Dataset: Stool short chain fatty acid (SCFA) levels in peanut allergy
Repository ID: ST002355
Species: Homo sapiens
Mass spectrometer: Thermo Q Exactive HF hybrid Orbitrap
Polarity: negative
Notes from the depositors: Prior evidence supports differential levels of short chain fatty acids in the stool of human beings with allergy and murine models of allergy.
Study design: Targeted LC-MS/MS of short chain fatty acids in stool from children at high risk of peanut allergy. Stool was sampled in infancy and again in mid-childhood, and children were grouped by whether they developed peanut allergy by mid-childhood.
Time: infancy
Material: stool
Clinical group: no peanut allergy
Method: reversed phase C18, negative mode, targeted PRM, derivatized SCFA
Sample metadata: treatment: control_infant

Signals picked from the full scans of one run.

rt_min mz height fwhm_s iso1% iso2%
6.59 317.8308 6.5e3 11 - -
6.59 195.9242 5.3e3 14 - -
6.59 259.9097 5.3e3 4 - -
6.60 337.1159 9.8e3 3 - -
6.61 236.0015 7.3e3 34 - -
6.61 161.0024 5.6e3 4 - -
6.62 222.8991 7.1e3 32 - -
6.62 320.9041 5.7e3 14 - -
6.62 363.8700 5.7e3 10 - -
6.62 252.5727 1.2e4 10 - -
6.62 183.0065 5.7e3 6 - -
6.62 254.8923 5.3e3 5 - -
6.63 185.0814 6.8e3 58 - -
6.63 370.8869 6.1e3 10 - -
6.64 211.0461 1.9e4 3 - -
6.64 301.9317 7.4e3 2 - -
6.64 377.9514 6.2e3 2 - -
6.64 299.9349 2.0e4 3 - -
6.64 257.9192 6.6e3 21 - -
6.64 310.9633 5.3e3 2 - -
6.65 289.9061 2.2e4 3 - -
6.65 445.1909 2.0e4 2 - -
6.65 291.9031 1.4e4 3 - -
6.65 359.9464 5.9e3 2 - -
6.65 159.0655 5.6e3 8 - -
6.65 235.9902 2.5e4 25 - -
6.65 181.0088 1.6e4 27 - -
6.65 231.0087 7.4e3 38 - -
6.65 201.0177 7.0e3 10 - -
6.65 168.9911 7.0e3 51 - -
6.65 201.8017 6.2e3 6 - -
6.65 150.9980 6.0e3 6 - -
6.65 205.0091 5.6e3 3 - -
6.65 260.9995 5.6e3 3 - -
6.65 159.1019 5.6e3 10 - -
6.66 170.9849 6.1e3 37 - -
6.66 329.0071 5.7e3 7 - -
6.66 332.9326 5.3e3 13 - -
6.66 154.9918 5.3e3 7 - -
6.66 236.9122 5.2e3 3 - -
6.66 180.8123 6.8e3 5 - -
6.67 333.9385 6.2e3 31 - -
6.67 176.9224 5.5e3 2 - -
6.67 155.0118 6.4e3 24 - -
6.67 219.9311 5.8e3 10 - -
6.67 297.0371 5.4e3 7 - -
6.68 240.9109 6.3e3 33 - -
6.68 281.0058 7.4e3 40 - -
6.68 211.0031 5.4e3 6 - -
6.69 234.0522 1.9e4 3 - -
6.69 236.0019 7.8e3 13 - -
6.69 174.8284 5.3e3 5 - -
6.70 292.9093 5.5e3 5 - -
6.70 238.0469 1.4e4 4 - -
6.71 260.0046 9.3e3 25 - -
6.71 159.8861 5.5e3 7 - -
6.71 446.1148 1.6e4 3 - -
6.71 219.0449 6.9e3 27 - -
6.72 454.1590 5.8e3 2 - -
6.72 160.9821 5.4e3 8 - -
6.72 263.0151 5.9e3 9 - -
6.72 355.0040 5.5e3 11 - -
6.73 233.0244 6.0e3 5 - -
6.73 351.0090 6.0e3 11 - -
6.73 319.8880 5.6e3 12 - -
6.73 290.9914 6.1e3 13 - -
6.73 263.0351 5.6e3 22 - -
6.75 154.0138 1.6e4 4 - -
6.75 179.8413 5.3e3 2 - -
6.75 458.0153 1.3e4 3 - -
6.75 331.0227 1.2e4 59 - -
6.75 438.9676 7.2e3 3 - -
6.75 256.8899 5.9e3 4 - -
6.75 438.0467 5.8e3 1 - -
6.75 377.0444 5.3e3 2 - -
6.76 289.6178 1.3e4 8 - -
6.76 354.0585 1.1e4 3 - -
6.76 220.0363 1.0e4 2 - -
6.76 264.0629 8.2e3 3 - -
6.76 326.0635 6.3e3 2 - -
6.76 216.9928 5.5e3 2 - -
6.76 403.0749 1.8e4 3 - -
6.76 376.0558 1.7e4 2 - -
6.76 485.0019 1.1e4 2 - -
6.76 436.9700 9.9e3 3 - -
6.76 398.0378 9.9e3 3 - -
6.76 341.0762 9.8e3 3 - -
6.76 254.8923 8.9e3 7 - -
6.76 266.0422 7.8e3 3 - -
6.76 476.0543 7.7e3 3 - -
6.76 178.0253 6.3e3 3 - -
6.76 353.8572 6.0e3 3 - -
6.76 183.0069 5.5e3 5 - -
6.77 376.0404 1.8e4 3 - -
6.77 201.9058 1.1e4 71 - -
6.77 319.1052 6.8e3 3 - -
6.77 224.9792 6.2e3 4 - -
6.78 418.1489 6.7e3 2 - -
6.78 219.9231 6.5e3 3 - -
6.78 190.9928 5.8e3 2 - -
6.78 203.0134 8.2e3 45 - -
6.78 184.8968 6.1e3 2 - -
6.80 253.0142 6.4e3 2 - -
6.80 165.0551 5.7e3 5 - -
6.80 320.9041 5.4e3 4 - -
6.80 158.0815 5.7e3 5 - -
6.81 202.9970 7.2e3 55 - -
6.81 166.9261 9.0e3 17 - -
6.81 219.9311 5.3e3 2 - -
6.82 273.9237 5.4e3 8 - -
6.82 202.9181 5.3e3 3 - -
6.82 242.9898 9.3e3 9 - -
6.82 287.0889 5.5e3 4 - -
6.82 186.9139 5.4e3 3 - -
6.82 152.9776 5.4e3 2 - -
6.82 327.8598 5.4e3 21 - -
6.82 182.9768 5.3e3 10 - -
6.83 165.0299 9.7e3 3 - -
6.83 279.1103 2.2e4 3 - -
6.83 233.0681 1.5e4 3 - -
6.83 296.8906 7.0e3 42 - -
6.84 279.0739 1.0e4 3 - -
6.84 174.9143 9.5e3 12 - -
6.84 195.0247 8.7e3 30 - -
6.84 357.8579 5.4e3 2 - -
6.84 218.8536 5.9e3 2 - -
6.84 311.1691 5.7e3 8 - -
6.84 195.9243 5.2e3 3 - -
6.85 207.0602 8.0e3 2 - -
6.85 269.0421 6.9e3 4 - -
6.85 245.9889 6.7e3 10 - -
6.86 235.8622 2.4e4 17 - -
6.86 226.9007 8.9e3 3 - -
6.86 193.0503 8.4e3 25 - -
6.86 249.9640 7.2e3 56 - -
6.86 257.9192 5.9e3 10 - -
6.86 180.9230 1.4e4 4 - -
6.86 180.8126 9.1e3 4 - -
6.86 384.9946 7.6e3 2 - -
6.86 333.0184 6.6e3 12 - -
6.86 269.1035 5.7e3 9 - -
6.87 176.8168 2.4e4 10 - -
6.87 176.9516 1.4e4 6 - -
6.87 193.9263 1.0e4 22 - -
6.87 442.8948 9.5e3 17 - -
6.87 259.9340 9.4e3 13 - -
6.87 265.0108 7.6e3 16 - -
6.87 187.0183 7.3e3 14 - -
6.87 186.9983 6.3e3 4 - -
6.87 195.9255 5.5e3 2 - -
6.87 174.9982 1.2e4 7 - -
6.87 266.9901 9.5e3 7 - -
6.87 399.0103 8.0e3 35 - -
6.87 186.9819 6.5e3 3 - -
6.88 272.9808 1.3e4 10 - -
6.88 235.0035 1.3e4 4 - -
6.88 243.0095 1.1e4 7 - -
6.88 258.1036 1.8e4 5 - -
6.88 219.0085 1.5e4 28 - -
6.88 264.9348 1.3e4 19 - -
6.88 175.0182 1.3e4 15 - -
6.88 190.9469 1.3e4 8 - -
6.88 461.1773 1.2e4 2 - -
6.88 207.0085 1.2e4 7 - -
6.88 356.0317 1.0e4 2 - -
6.88 359.1038 9.7e3 3 - -
6.88 321.0183 8.7e3 8 - -
6.89 473.1132 1.6e4 2 - -
6.89 188.1006 1.6e4 6 - -
6.89 234.9342 1.3e4 4 - -
6.89 494.0023 1.3e4 3 - -
6.89 368.8902 1.2e4 3 - -
6.89 319.0226 1.2e4 3 - -
6.89 287.0328 1.2e4 4 - -
6.89 304.9870 1.2e4 3 - -
6.89 314.9983 1.0e4 3 - -
6.89 181.0112 1.0e4 12 - -
6.89 361.0350 7.9e3 3 - -
6.89 154.0138 7.4e3 2 - -
6.89 224.9991 2.5e4 7 - -
6.89 252.0751 1.8e4 3 - -
6.89 236.7590 1.5e4 9 - -
6.89 321.0319 1.4e4 5 - -
6.89 251.1490 1.3e4 2 - -
6.89 198.9224 1.1e4 81 - -
6.89 196.9466 1.1e4 136 - -
6.89 424.0195 1.1e4 2 - -
6.89 155.9307 9.9e3 9 - -
6.89 441.1070 9.8e3 2 - -
6.89 274.0205 9.4e3 8 - -
6.89 252.9942 9.2e3 7 - -
6.89 154.9917 8.9e3 2 - -
6.89 337.0136 8.4e3 6 - -
6.90 322.0221 2.1e4 4 - -
6.90 275.0940 1.9e4 5 - -
6.90 180.9231 1.9e4 5 - -
6.90 153.0520 1.7e4 3 - -
6.90 349.9953 1.6e4 3 - -
6.90 300.9026 1.5e4 105 - -
6.90 169.0914 1.5e4 3 - -
